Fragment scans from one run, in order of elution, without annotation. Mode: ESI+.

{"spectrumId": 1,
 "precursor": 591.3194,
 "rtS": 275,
 "mzs": [89.0598, 107.0826, 125.0944, 126.0955, 135.0824, 144.0793, 155.1038, 189.1169, 199.1334, 207.1436, 215.1301, 216.1342, 225.1060, 250.0642, 260.0852, 261.1103, 263.0812, 277.1628, 284.1724, 287.1965, 316.1887, 374.1633, 380.2191, 390.7068, 391.1622, 391.2284, 401.3236, 406.0674, 571.3100, 585.2773, 588.2999, 588.4047, 588.8115, 589.3232, 589.8031, 591.3148],
 "intensities": [133, 122, 136, 78, 75, 75, 102, 114, 89, 114, 382, 83, 102, 75, 75, 108, 158, 75, 80, 80, 86, 86, 91, 78, 78, 119, 94, 86, 186, 94, 127, 83, 186, 285, 152, 1000]}

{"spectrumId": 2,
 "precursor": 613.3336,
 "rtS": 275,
 "mzs": [87.0426, 126.1013, 133.0844, 154.9809, 163.0238, 189.1127, 213.1162, 215.1326, 246.0296, 251.9996, 260.9090, 262.1697, 307.1055, 314.1744, 335.8201, 337.2328, 406.7057, 433.2010, 496.7856, 514.0721, 518.3539, 529.8090, 533.2023, 555.5001, 555.7018, 589.0353, 592.6925, 593.3675, 602.3326, 609.8638, 610.0606, 610.3428, 610.8117, 611.3248, 611.3502, 613.3306],
 "intensities": [75, 73, 77, 63, 61, 80, 96, 420, 68, 68, 77, 68, 66, 99, 85, 82, 66, 68, 77, 70, 73, 89, 66, 68, 75, 63, 73, 148, 68, 143, 85, 77, 122, 85, 85, 1000]}

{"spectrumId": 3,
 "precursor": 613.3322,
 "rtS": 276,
 "mzs": [87.0452, 133.0841, 163.0957, 184.0766, 200.1355, 215.1266, 217.0573, 231.1058, 244.9320, 255.0877, 278.2128, 279.1174, 294.0417, 303.1924, 342.6658, 360.9390, 367.0614, 413.2133, 415.2432, 478.8567, 479.2781, 508.2869, 518.7695, 519.7847, 532.2811, 570.2476, 583.8492, 584.8405, 604.9991, 610.3145, 610.8127, 611.2614, 611.2952, 611.3389, 611.7710, 613.3340],
 "intensities": [44, 59, 61, 42, 71, 254, 97, 58, 44, 44, 53, 47, 46, 73, 59, 46, 51, 54, 53, 51, 46, 64, 47, 49, 59, 56, 47, 49, 49, 278, 78, 64, 59, 163, 44, 1000]}

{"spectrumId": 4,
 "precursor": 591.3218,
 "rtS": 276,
 "mzs": [133.0807, 156.0997, 159.1212, 180.0706, 189.1159, 199.1329, 205.1221, 207.1454, 213.1102, 215.1299, 216.1409, 259.1503, 267.0122, 279.1507, 290.9195, 303.1982, 321.1658, 330.3253, 336.1917, 339.2170, 366.0907, 371.1855, 372.2324, 375.2217, 381.0294, 409.1618, 418.1910, 429.0234, 435.2397, 474.2830, 486.2949, 489.5257, 573.3387, 588.3168, 589.3031, 591.3134],
 "intensities": [92, 108, 104, 111, 114, 101, 82, 101, 85, 487, 123, 111, 133, 82, 108, 142, 92, 82, 92, 82, 101, 85, 85, 89, 95, 101, 89, 89, 98, 108, 82, 92, 98, 120, 130, 1000]}

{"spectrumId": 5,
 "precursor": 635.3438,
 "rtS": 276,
 "mzs": [107.0866, 186.0128, 192.0676, 215.1281, 217.1270, 245.0707, 251.2033, 262.1605, 271.0098, 295.1075, 295.1595, 320.2064, 323.1248, 331.1469, 347.2045, 355.2104, 359.2052, 365.1743, 369.2267, 399.1443, 401.0672, 431.7375, 444.8438, 448.1837, 448.7125, 465.4353, 487.9485, 542.3588, 578.3127, 588.7374, 618.7817, 632.3188, 632.3535, 632.8479, 633.3655, 635.3478],
 "intensities": [95, 160, 108, 529, 83, 80, 83, 135, 80, 83, 83, 86, 86, 83, 92, 114, 157, 108, 117, 89, 108, 98, 89, 92, 98, 98, 89, 105, 83, 86, 89, 191, 354, 206, 326, 1000]}

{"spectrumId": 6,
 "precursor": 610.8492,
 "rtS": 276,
 "mzs": [115.0768, 133.0882, 155.1052, 169.0298, 189.1153, 215.1294, 245.0098, 251.0802, 257.8279, 263.0013, 271.1466, 291.1168, 323.1279, 342.0026, 342.7298, 347.2033, 351.9907, 384.2221, 387.1837, 405.2054, 409.1609, 446.2510, 450.1630, 455.0490, 513.1827, 514.2844, 537.2810, 539.7367, 553.3016, 590.6522, 607.3386, 607.7935, 608.3082, 608.8453, 609.3377, 610.8569],
 "intensities": [110, 597, 180, 132, 123, 1000, 132, 127, 110, 145, 118, 127, 132, 193, 123, 145, 123, 145, 118, 136, 110, 123, 154, 118, 132, 114, 136, 132, 184, 114, 171, 145, 180, 140, 312, 127]}

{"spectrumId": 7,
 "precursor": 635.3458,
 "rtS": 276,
 "mzs": [87.0375, 95.0957, 123.0464, 133.0862, 183.1441, 215.1329, 226.0650, 228.1371, 259.1570, 263.0866, 267.9605, 285.9742, 315.1494, 338.2205, 342.6783, 418.1812, 421.1078, 436.2379, 445.0448, 479.7052, 516.9766, 526.1705, 540.7937, 546.2933, 548.1836, 592.3644, 617.4600, 617.8593, 618.3356, 622.7014, 632.3411, 632.8334, 633.3344, 633.3852, 633.5561, 635.3395],
 "intensities": [59, 50, 52, 76, 61, 336, 54, 59, 85, 58, 61, 54, 67, 70, 50, 63, 50, 61, 50, 69, 52, 50, 54, 54, 69, 50, 50, 89, 69, 56, 141, 117, 106, 98, 54, 1000]}

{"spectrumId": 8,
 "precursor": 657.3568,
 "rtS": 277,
 "mzs": [107.0789, 125.0977, 131.0288, 131.0483, 133.0841, 139.0507, 149.0832, 176.9194, 179.0548, 197.1178, 199.1209, 205.0954, 215.1283, 229.1573, 319.0629, 379.2072, 399.1661, 444.2282, 445.1306, 478.2709, 481.0313, 504.2367, 563.7930, 609.3114, 628.3157, 639.6393, 649.8352, 653.8553, 654.3407, 654.4008, 654.8340, 655.2864, 655.3295, 655.3751, 655.8115, 657.3525],
 "intensities": [63, 78, 63, 61, 63, 63, 67, 65, 65, 74, 61, 63, 299, 67, 63, 76, 69, 67, 76, 65, 65, 65, 63, 67, 78, 74, 87, 65, 208, 74, 84, 104, 128, 65, 65, 1000]}

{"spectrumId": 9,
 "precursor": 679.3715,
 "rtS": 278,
 "mzs": [123.0434, 143.1030, 157.0997, 158.1166, 163.1093, 189.1112, 215.1293, 237.1411, 242.1437, 243.1030, 251.0875, 259.2047, 337.2335, 339.6826, 367.2046, 417.2397, 436.4856, 448.1118, 454.2560, 461.1092, 477.2701, 490.2684, 500.9883, 549.8135, 585.3616, 591.7311, 617.4998, 654.3746, 670.3803, 676.3768, 676.4182, 676.5554, 676.8723, 677.3931, 677.8707, 679.3665],
 "intensities": [123, 169, 100, 100, 153, 130, 479, 96, 123, 100, 92, 123, 165, 115, 107, 103, 92, 100, 126, 126, 111, 92, 111, 100, 287, 115, 126, 100, 123, 241, 107, 96, 195, 314, 92, 1000]}

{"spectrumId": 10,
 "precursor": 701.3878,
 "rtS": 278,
 "mzs": [131.0654, 169.0870, 189.0924, 199.1485, 215.1227, 267.1030, 303.1837, 307.1965, 321.0051, 344.7064, 359.1468, 416.9822, 418.2396, 427.1777, 445.2705, 482.2463, 486.2802, 508.6127, 574.3145, 582.5380, 623.0344, 644.0076, 644.0651, 645.0130, 657.0283, 663.2601, 668.8924, 675.1058, 682.9098, 683.3907, 690.4132, 698.3691, 698.5818, 698.8611, 699.4224, 701.3794],
 "intensities": [68, 65, 62, 73, 292, 94, 76, 70, 81, 65, 68, 86, 86, 78, 62, 76, 94, 68, 62, 73, 73, 227, 91, 83, 89, 62, 86, 78, 65, 62, 99, 89, 86, 89, 65, 1000]}

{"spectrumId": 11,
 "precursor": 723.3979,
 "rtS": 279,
 "mzs": [99.0610, 139.1047, 141.0685, 185.1193, 191.1434, 197.1223, 199.0728, 217.1636, 227.1641, 237.1101, 242.1344, 327.2155, 347.1906, 355.0446, 355.1871, 398.1897, 435.2734, 454.7395, 516.3231, 528.2958, 535.0979, 563.3022, 603.0936, 619.1644, 620.6998, 641.9550, 668.0695, 681.6816, 702.9026, 720.3777, 720.8741, 720.9242, 721.3546, 721.4106, 721.8807, 723.3944],
 "intensities": [101, 91, 101, 84, 104, 88, 98, 91, 88, 91, 131, 101, 121, 111, 108, 101, 101, 125, 101, 91, 88, 115, 101, 91, 104, 94, 101, 98, 115, 195, 236, 293, 91, 252, 111, 1000]}

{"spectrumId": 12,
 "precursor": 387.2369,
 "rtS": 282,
 "mzs": [121.0751, 145.0999, 147.1111, 161.1012, 186.1452, 215.0184, 222.1440, 243.1333, 250.9998, 252.9379, 260.1329, 273.0725, 281.1821, 305.8654, 331.1779, 341.0096, 363.1480, 374.4477, 384.7436, 385.2968, 387.2341],
 "intensities": [102, 113, 85, 82, 65, 113, 85, 99, 75, 72, 61, 102, 96, 68, 96, 113, 55, 126, 116, 123, 1000]}

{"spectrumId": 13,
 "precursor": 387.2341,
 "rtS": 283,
 "mzs": [136.0056, 169.1216, 201.0795, 203.0348, 245.1568, 248.9739, 284.2471, 285.2249, 302.1102, 340.2543, 342.0894, 349.6841, 351.2172, 356.0111, 363.0029, 367.1375, 376.0633, 385.0574, 385.1897, 385.2861, 387.2351],
 "intensities": [64, 87, 73, 93, 64, 58, 108, 108, 105, 76, 58, 70, 55, 64, 55, 58, 131, 76, 47, 79, 1000]}

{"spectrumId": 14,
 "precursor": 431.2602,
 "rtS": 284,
 "mzs": [75.0428, 89.0570, 112.9925, 113.0538, 133.0661, 134.0675, 139.1106, 143.1041, 153.0930, 168.0820, 171.1338, 184.9453, 195.0038, 209.1071, 230.0718, 243.0856, 245.0194, 247.1675, 255.1349, 261.1193, 273.2104, 276.1326, 284.0237, 284.1021, 287.0427, 297.1341, 297.1705, 323.2063, 335.1889, 336.0297, 343.0581, 357.2155, 372.2126, 374.1600, 401.1294, 431.2609],
 "intensities": [90, 73, 78, 67, 246, 129, 59, 67, 87, 76, 84, 62, 59, 73, 95, 90, 70, 64, 59, 81, 62, 76, 81, 67, 62, 101, 64, 92, 62, 76, 62, 73, 62, 76, 109, 1000]}

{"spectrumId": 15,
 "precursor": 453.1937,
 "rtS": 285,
 "mzs": [108.0930, 121.0974, 127.1127, 128.9853, 155.1122, 156.0284, 159.0854, 171.1449, 204.9995, 205.0427, 205.9911, 209.1137, 209.1413, 214.9113, 219.0272, 225.0201, 235.1037, 247.1425, 267.1621, 270.0392, 291.1567, 294.9955, 295.2831, 299.9335, 335.9779, 340.1967, 342.2421, 356.1698, 399.0431, 426.9856, 438.2781, 450.3819, 451.2200, 451.2565, 451.2773, 453.1890],
 "intensities": [61, 76, 55, 79, 85, 61, 127, 136, 67, 61, 124, 73, 67, 61, 64, 61, 55, 85, 70, 100, 82, 82, 91, 109, 124, 112, 70, 61, 61, 73, 61, 58, 70, 106, 106, 1000]}

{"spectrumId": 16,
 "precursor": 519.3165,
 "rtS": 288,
 "mzs": [81.0779, 103.9774, 143.0822, 168.1139, 184.0644, 238.0874, 245.9331, 249.0708, 249.9363, 269.1301, 293.0940, 304.1866, 307.1992, 325.1936, 325.2706, 330.1361, 353.1448, 354.2712, 373.1754, 375.0588, 380.7204, 388.1751, 401.2302, 402.7285, 409.1652, 431.2059, 437.1966, 442.6924, 446.0613, 451.1046, 464.2603, 493.7825, 516.2850, 516.7809, 517.2865, 519.3147],
 "intensities": [83, 111, 118, 96, 73, 99, 76, 102, 73, 76, 70, 64, 64, 67, 70, 83, 64, 73, 83, 92, 118, 73, 143, 96, 67, 64, 86, 108, 83, 83, 80, 70, 102, 83, 290, 1000]}

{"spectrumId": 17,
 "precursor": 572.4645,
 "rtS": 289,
 "mzs": [83.0487, 133.0847, 182.1529, 195.1252, 196.1705, 201.1688, 214.1785, 221.1286, 228.1953, 231.2104, 238.9008, 270.2648, 277.0936, 283.1752, 285.2943, 302.2990, 317.2424, 344.1807, 347.1868, 409.0456, 423.2268, 426.3774, 436.2534, 476.7458, 550.2869, 553.3878, 554.4648, 555.3761, 558.3401, 567.2625, 567.6042, 569.3291, 569.8042, 570.2645, 570.3213, 572.4638],
 "intensities": [96, 110, 168, 81, 116, 78, 81, 81, 84, 90, 75, 78, 72, 78, 116, 87, 75, 75, 72, 122, 72, 183, 96, 87, 75, 113, 78, 122, 93, 99, 87, 96, 99, 96, 78, 1000]}

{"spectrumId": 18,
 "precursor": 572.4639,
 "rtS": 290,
 "mzs": [155.1162, 171.1394, 172.1391, 177.1187, 182.1648, 183.1612, 189.1097, 190.9895, 200.1712, 203.0586, 205.1228, 209.0787, 237.0091, 246.1576, 247.2074, 269.0208, 277.1500, 318.2323, 339.2142, 348.2059, 407.0562, 412.3736, 427.3665, 440.3913, 454.1598, 465.1594, 472.3765, 505.0765, 511.7417, 526.6939, 536.3118, 537.1614, 537.3533, 554.4650, 569.2445, 569.3160],
 "intensities": [337, 602, 518, 506, 349, 506, 639, 373, 627, 373, 289, 289, 361, 349, 337, 301, 398, 301, 289, 386, 398, 470, 494, 301, 458, 337, 458, 398, 301, 289, 373, 313, 289, 639, 337, 1000]}

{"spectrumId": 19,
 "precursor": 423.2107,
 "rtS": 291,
 "mzs": [111.1171, 131.0076, 141.0674, 148.9877, 153.0897, 163.0027, 167.0190, 183.1024, 187.1119, 189.0044, 220.0492, 239.1579, 258.1634, 259.1350, 259.9893, 260.0580, 263.0824, 266.8531, 287.9989, 301.1263, 323.1572, 326.9588, 333.2044, 347.1803, 353.1717, 367.0847, 367.9553, 372.2413, 377.0240, 381.2120, 385.2698, 388.2619, 395.0059, 398.9713, 421.1717, 421.2114],
 "intensities": [438, 688, 521, 500, 375, 479, 667, 417, 729, 479, 375, 479, 1000, 396, 584, 417, 438, 479, 646, 542, 688, 396, 542, 604, 396, 438, 625, 417, 729, 521, 459, 604, 417, 604, 417, 854]}

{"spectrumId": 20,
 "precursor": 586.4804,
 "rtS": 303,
 "mzs": [86.0965, 125.0962, 173.0830, 177.0506, 182.1525, 194.9722, 196.1711, 199.0916, 200.1642, 215.1347, 257.9763, 258.0224, 274.1047, 288.9327, 293.2156, 303.1102, 303.1912, 321.0745, 339.2445, 340.1701, 341.1604, 355.1494, 399.7440, 407.9836, 415.1861, 438.1972, 456.2761, 461.1881, 467.0649, 505.1774, 515.2644, 525.1530, 558.0181, 583.3000, 584.2953, 586.4841],
 "intensities": [99, 86, 79, 96, 122, 73, 86, 99, 76, 99, 93, 73, 93, 96, 116, 76, 96, 116, 86, 73, 96, 86, 126, 93, 83, 113, 103, 142, 73, 73, 103, 79, 76, 142, 103, 1000]}

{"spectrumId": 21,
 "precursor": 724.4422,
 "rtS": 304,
 "mzs": [130.0446, 133.0856, 173.0841, 184.0679, 184.0950, 193.0186, 215.1214, 218.0971, 224.1447, 233.0874, 254.9415, 268.1712, 269.0165, 308.0491, 308.1931, 333.1701, 354.1301, 364.2537, 416.0576, 437.1939, 438.1970, 439.1951, 453.1059, 491.2534, 494.3385, 539.7783, 541.2424, 579.0079, 579.6058, 634.3195, 644.0057, 668.3089, 696.3914, 703.0600, 721.4453, 722.9111],
 "intensities": [101, 65, 81, 68, 88, 78, 70, 88, 62, 65, 75, 78, 86, 60, 62, 60, 60, 62, 62, 1000, 140, 130, 88, 70, 86, 78, 83, 65, 65, 68, 65, 83, 65, 70, 132, 81]}

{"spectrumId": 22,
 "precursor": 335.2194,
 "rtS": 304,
 "mzs": [85.1010, 90.9795, 133.1054, 151.0764, 191.1416, 209.1071, 238.1120, 240.1612, 246.2202, 260.1658, 267.1107, 271.1343, 273.1447, 276.8669, 294.9474, 311.2012, 333.1135, 333.1958, 335.2229],
 "intensities": [31, 33, 37, 24, 30, 46, 27, 24, 34, 40, 42, 46, 34, 28, 39, 28, 31, 34, 1000]}

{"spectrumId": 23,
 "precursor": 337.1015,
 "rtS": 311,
 "mzs": [105.0699, 128.0684, 133.0587, 145.1020, 149.0163, 161.1354, 179.0713, 202.1366, 221.1362, 241.1075, 250.9657, 273.0331, 280.1137, 292.9160, 295.1543, 309.1478, 311.9344, 320.1353, 326.1213, 333.2025, 335.1801, 335.2218, 337.1008],
 "intensities": [84, 46, 46, 59, 49, 57, 89, 54, 57, 59, 49, 78, 54, 54, 43, 78, 57, 51, 65, 59, 162, 1000, 227]}

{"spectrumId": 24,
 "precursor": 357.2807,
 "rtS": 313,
 "mzs": [95.0806, 115.0754, 133.1029, 149.1307, 163.1545, 167.1111, 170.1172, 175.1532, 187.1492, 191.0992, 191.1437, 193.1175, 203.1754, 209.1870, 221.0444, 229.9156, 243.2095, 247.1622, 257.2336, 263.1996, 265.2016, 266.9632, 270.1570, 276.2013, 290.2202, 304.1663, 311.2685, 314.1881, 319.2213, 321.2527, 339.2688, 345.2629, 355.1464, 355.2022, 355.2865, 357.2813],
 "intensities": [51, 44, 70, 103, 92, 46, 70, 75, 46, 53, 48, 57, 49, 44, 44, 49, 73, 73, 46, 44, 44, 46, 64, 60, 49, 48, 48, 49, 62, 68, 126, 68, 57, 64, 70, 1000]}

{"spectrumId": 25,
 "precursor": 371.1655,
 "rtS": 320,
 "mzs": [97.0990, 100.9701, 167.9366, 176.0404, 182.0851, 192.0909, 198.0174, 235.0519, 239.1284, 245.1019, 245.9301, 251.9240, 268.2648, 269.2653, 271.9311, 275.1149, 285.9952, 307.9921, 317.0136, 328.9915, 338.0012, 338.1248, 338.7149, 339.0003, 348.0095, 348.9996, 349.9996, 356.2170, 360.0114, 364.0851, 367.1212, 369.2239, 371.1646],
 "intensities": [463, 403, 478, 418, 388, 329, 329, 448, 373, 373, 373, 403, 373, 463, 418, 358, 448, 463, 343, 388, 493, 343, 552, 403, 522, 985, 418, 552, 329, 388, 329, 537, 1000]}

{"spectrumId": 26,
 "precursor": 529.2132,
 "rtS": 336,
 "mzs": [89.0621, 184.0721, 186.0508, 190.1561, 197.1099, 206.9754, 238.1220, 260.1070, 267.1640, 280.7940, 287.9471, 292.0998, 293.1046, 313.1998, 324.1984, 356.1945, 371.1803, 409.0779, 419.1510, 423.4596, 445.3056, 446.7919, 459.1807, 467.2164, 469.1638, 475.3175, 489.3102, 491.3432, 508.3697, 518.8180, 526.2729, 526.3053, 526.3532, 527.2435, 527.3651, 529.2090],
 "intensities": [43, 59, 51, 47, 57, 40, 138, 105, 40, 47, 47, 397, 95, 49, 45, 49, 69, 53, 71, 65, 49, 71, 43, 55, 59, 49, 53, 47, 59, 47, 47, 89, 53, 89, 140, 1000]}

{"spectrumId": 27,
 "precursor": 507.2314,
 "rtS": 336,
 "mzs": [103.0463, 105.0322, 115.0535, 117.0705, 128.0594, 224.1114, 225.1143, 227.1368, 238.1253, 239.1277, 240.1315, 252.1058, 255.1220, 256.1336, 262.1234, 265.1777, 291.0785, 317.2376, 334.0249, 341.1534, 344.1736, 381.2740, 386.2051, 423.1682, 425.2021, 435.1862, 442.1796, 455.1826, 459.1763, 460.9185, 474.2623, 488.1682, 491.1738, 493.2826, 505.3359, 507.2336],
 "intensities": [85, 203, 65, 74, 65, 247, 65, 121, 1000, 191, 74, 174, 68, 479, 109, 65, 100, 71, 76, 82, 76, 68, 103, 82, 97, 82, 74, 68, 132, 68, 79, 85, 65, 65, 109, 138]}

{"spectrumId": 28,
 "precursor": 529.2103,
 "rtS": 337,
 "mzs": [99.0403, 117.0697, 118.0483, 145.0995, 151.1520, 152.9866, 160.1183, 166.0899, 184.0721, 186.0592, 189.1614, 218.0004, 233.0661, 238.1232, 260.1079, 261.0923, 279.2228, 292.0905, 309.0628, 310.1033, 317.2508, 322.2463, 331.6704, 340.1899, 406.1637, 445.0371, 446.2360, 461.6846, 506.9964, 509.3340, 526.3342, 527.2236, 527.2694, 527.3409, 527.5439, 529.2095],
 "intensities": [38, 111, 35, 35, 37, 34, 58, 52, 90, 38, 34, 46, 40, 152, 89, 38, 35, 146, 38, 34, 44, 34, 50, 35, 35, 56, 41, 34, 44, 43, 43, 53, 56, 56, 47, 1000]}

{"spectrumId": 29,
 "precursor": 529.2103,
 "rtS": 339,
 "mzs": [85.0647, 133.0817, 153.1285, 184.0735, 187.9533, 188.1051, 189.0763, 193.1936, 227.1335, 229.0706, 238.1185, 260.1037, 277.2153, 284.7269, 292.0930, 293.0981, 306.1920, 307.2839, 335.1920, 371.6703, 388.2262, 395.1065, 406.8311, 411.2855, 414.9556, 431.2404, 437.1849, 455.1817, 476.1487, 484.4858, 488.9869, 491.4538, 526.3916, 527.3278, 527.3610, 529.2115],
 "intensities": [73, 59, 82, 96, 61, 75, 59, 54, 52, 64, 71, 101, 80, 52, 254, 92, 64, 56, 66, 66, 56, 82, 66, 61, 59, 59, 56, 54, 61, 71, 68, 61, 71, 82, 54, 1000]}

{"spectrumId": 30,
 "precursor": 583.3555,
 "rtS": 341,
 "mzs": [89.0597, 124.0511, 184.0648, 188.1085, 211.1403, 229.1577, 235.0951, 263.1045, 279.2328, 283.0846, 291.8870, 307.2578, 332.1737, 333.0981, 349.0718, 358.1991, 366.2977, 393.2136, 396.7579, 401.1380, 419.2274, 423.9877, 454.2567, 498.2013, 501.1347, 526.3041, 561.9719, 569.3051, 574.3389, 575.3098, 580.3290, 581.0647, 581.3007, 581.3531, 581.6577, 583.3567],
 "intensities": [100, 93, 82, 117, 113, 89, 86, 86, 96, 86, 89, 227, 89, 100, 86, 117, 82, 96, 103, 82, 100, 89, 96, 86, 86, 155, 86, 103, 100, 117, 247, 86, 100, 217, 124, 1000]}

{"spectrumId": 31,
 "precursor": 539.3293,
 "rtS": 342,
 "mzs": [89.0578, 145.0847, 161.1237, 177.1105, 189.1040, 198.9632, 213.1057, 215.0595, 253.1871, 254.9471, 259.2112, 272.2428, 275.2019, 281.2509, 282.0708, 293.1322, 295.2007, 307.2691, 355.0645, 367.0667, 377.1448, 387.2212, 392.7002, 413.1578, 452.1562, 455.1486, 461.2404, 468.1852, 503.2023, 507.6775, 515.1005, 517.5245, 527.2736, 536.3157, 536.8428, 539.3264],
 "intensities": [126, 55, 58, 68, 63, 75, 73, 53, 50, 55, 53, 75, 95, 63, 58, 53, 63, 50, 80, 80, 78, 118, 73, 55, 73, 58, 50, 63, 53, 75, 75, 55, 58, 188, 133, 1000]}

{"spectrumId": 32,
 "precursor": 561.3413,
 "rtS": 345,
 "mzs": [97.0269, 121.0620, 161.1273, 174.0714, 176.0680, 177.1112, 179.1399, 195.1397, 233.0679, 255.1179, 263.2472, 275.1362, 277.1416, 278.0970, 307.2871, 331.1480, 356.9955, 373.0256, 376.2357, 435.2078, 443.0439, 481.3008, 514.2953, 525.0540, 533.0226, 534.2968, 537.3392, 541.8621, 548.6660, 552.2162, 558.3358, 558.8257, 559.3399, 559.3796, 559.5825, 561.3450],
 "intensities": [72, 69, 72, 97, 89, 112, 83, 72, 89, 77, 129, 69, 86, 72, 86, 86, 89, 106, 83, 89, 100, 92, 72, 72, 77, 69, 75, 120, 77, 86, 135, 112, 126, 181, 69, 1000]}

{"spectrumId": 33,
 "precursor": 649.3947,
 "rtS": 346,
 "mzs": [81.0671, 129.0910, 145.0995, 198.0822, 217.1684, 223.1241, 233.0760, 251.1256, 296.7046, 335.1446, 336.1789, 339.2568, 371.1393, 416.0237, 419.2354, 436.1711, 439.2317, 451.1697, 467.1913, 471.2754, 479.2216, 498.2057, 500.6715, 539.3547, 554.0891, 597.0283, 612.8163, 625.9951, 628.7774, 638.5858, 646.0341, 646.4771, 646.8995, 647.3358, 647.4255, 649.3952],
 "intensities": [93, 123, 80, 90, 77, 110, 140, 110, 120, 77, 153, 97, 77, 97, 127, 77, 83, 83, 83, 83, 117, 87, 90, 73, 73, 117, 90, 77, 113, 83, 150, 87, 137, 140, 107, 1000]}

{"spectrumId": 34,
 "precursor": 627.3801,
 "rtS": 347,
 "mzs": [89.0592, 133.0901, 170.9661, 171.1108, 203.1024, 209.9902, 212.9184, 215.1280, 255.9315, 260.0799, 271.0031, 289.1026, 307.2638, 323.1212, 327.1830, 340.1194, 352.9607, 389.2366, 414.9746, 440.3145, 457.9371, 479.9912, 542.0636, 561.3422, 586.2734, 589.2421, 607.8579, 607.8946, 608.4355, 615.4052, 624.0336, 624.2177, 624.3703, 625.0382, 625.3466, 627.3889],
 "intensities": [164, 116, 96, 90, 87, 84, 87, 151, 87, 109, 93, 96, 232, 84, 93, 103, 93, 87, 84, 93, 109, 106, 93, 119, 90, 125, 109, 119, 103, 93, 1000, 187, 331, 177, 90, 534]}

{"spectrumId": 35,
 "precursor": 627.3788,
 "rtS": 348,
 "mzs": [89.0606, 101.0695, 144.0707, 183.1237, 188.8690, 250.8645, 272.1360, 307.2622, 311.2527, 312.9657, 341.2885, 343.2231, 375.9918, 434.3327, 457.9591, 488.8129, 491.3372, 495.3355, 516.0897, 523.7753, 525.2898, 531.1225, 582.0477, 583.3326, 583.8884, 598.6147, 610.8479, 618.7644, 623.0319, 624.0335, 624.1030, 624.3809, 625.0386, 625.3729, 625.4238, 627.3804],
 "intensities": [82, 58, 47, 57, 87, 55, 52, 75, 45, 52, 47, 55, 55, 47, 43, 85, 48, 45, 45, 53, 52, 45, 55, 48, 52, 45, 45, 48, 47, 1000, 65, 135, 162, 125, 109, 872]}

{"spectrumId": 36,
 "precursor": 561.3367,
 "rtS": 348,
 "mzs": [93.0649, 134.0945, 165.1252, 165.1659, 175.0865, 195.0380, 223.1272, 253.0337, 273.0800, 298.2644, 307.2560, 315.2226, 318.2128, 360.1327, 372.8930, 374.2455, 407.1942, 409.0157, 452.2730, 481.3424, 483.3252, 490.2306, 507.3774, 509.4545, 511.8996, 515.2310, 520.2314, 525.4137, 537.1497, 540.2822, 546.6587, 553.2957, 558.3704, 559.3506, 559.8314, 561.3440],
 "intensities": [72, 72, 82, 72, 99, 72, 82, 141, 79, 112, 164, 89, 102, 72, 79, 92, 86, 86, 79, 86, 102, 82, 86, 79, 76, 79, 89, 115, 109, 79, 95, 109, 115, 122, 207, 1000]}

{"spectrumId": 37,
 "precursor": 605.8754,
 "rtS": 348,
 "mzs": [95.0835, 120.0424, 143.1138, 144.0966, 159.0998, 161.0968, 181.0960, 209.1173, 222.0539, 307.2755, 344.0197, 351.1294, 378.8353, 412.3172, 431.2325, 436.2367, 448.8654, 455.5097, 491.2317, 499.5012, 510.8317, 533.7433, 537.4741, 543.2528, 568.3609, 585.3879, 586.3774, 591.3577, 593.3696, 595.2833, 602.3457, 602.4057, 603.3605, 603.4448, 604.3546, 605.8725],
 "intensities": [91, 116, 145, 95, 102, 91, 113, 120, 91, 84, 84, 98, 120, 113, 84, 102, 91, 91, 95, 120, 105, 105, 105, 105, 95, 87, 167, 91, 105, 91, 189, 102, 218, 175, 215, 1000]}

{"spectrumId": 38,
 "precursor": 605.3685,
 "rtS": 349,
 "mzs": [131.0001, 133.0815, 148.1152, 174.1062, 195.1246, 227.1182, 270.1020, 279.9926, 291.0202, 307.2690, 309.1746, 321.1894, 321.2438, 330.0629, 335.2274, 376.7716, 479.3072, 516.1974, 523.2673, 550.5670, 557.6418, 561.6373, 563.4041, 575.5290, 584.2684, 585.8955, 587.4024, 593.3726, 595.1615, 597.3024, 598.3582, 599.2150, 602.3542, 603.3513, 603.4157, 605.3631],
 "intensities": [59, 123, 61, 85, 69, 88, 77, 64, 75, 128, 96, 88, 120, 75, 61, 80, 72, 67, 72, 75, 69, 64, 75, 88, 77, 91, 61, 80, 64, 67, 85, 77, 120, 232, 67, 1000]}

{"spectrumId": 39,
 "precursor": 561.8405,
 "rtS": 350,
 "mzs": [107.0706, 109.0253, 121.1019, 133.0878, 155.1385, 189.0062, 207.0527, 207.1296, 227.1314, 229.0722, 235.1363, 236.0930, 241.0711, 254.9445, 289.0985, 295.2653, 307.2601, 345.1978, 357.6884, 396.2001, 396.8463, 410.7593, 440.8613, 474.2622, 476.5671, 501.2508, 517.1451, 533.3214, 541.9767, 544.3224, 550.3121, 552.3278, 558.3353, 559.2968, 559.3452, 559.8401],
 "intensities": [404, 468, 723, 723, 490, 426, 426, 617, 532, 490, 426, 703, 575, 596, 490, 490, 426, 787, 703, 532, 447, 511, 660, 723, 532, 703, 553, 447, 617, 447, 703, 639, 681, 596, 1000, 426]}

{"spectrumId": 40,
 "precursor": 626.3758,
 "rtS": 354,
 "mzs": [228.9120, 243.9417, 245.9363, 246.9254, 247.9374, 254.9277, 269.9357, 287.9435, 289.9394, 323.2639, 329.9572, 331.9434, 332.9474, 352.9590, 393.9753, 394.9695, 436.9718, 456.9938, 478.9983, 479.9892, 539.9960, 541.0066, 622.0287, 623.0314, 624.0338, 626.3710],
 "intensities": [25, 40, 29, 29, 31, 21, 20, 38, 39, 36, 25, 35, 22, 30, 25, 37, 21, 20, 24, 35, 27, 80, 43, 1000, 234, 108]}
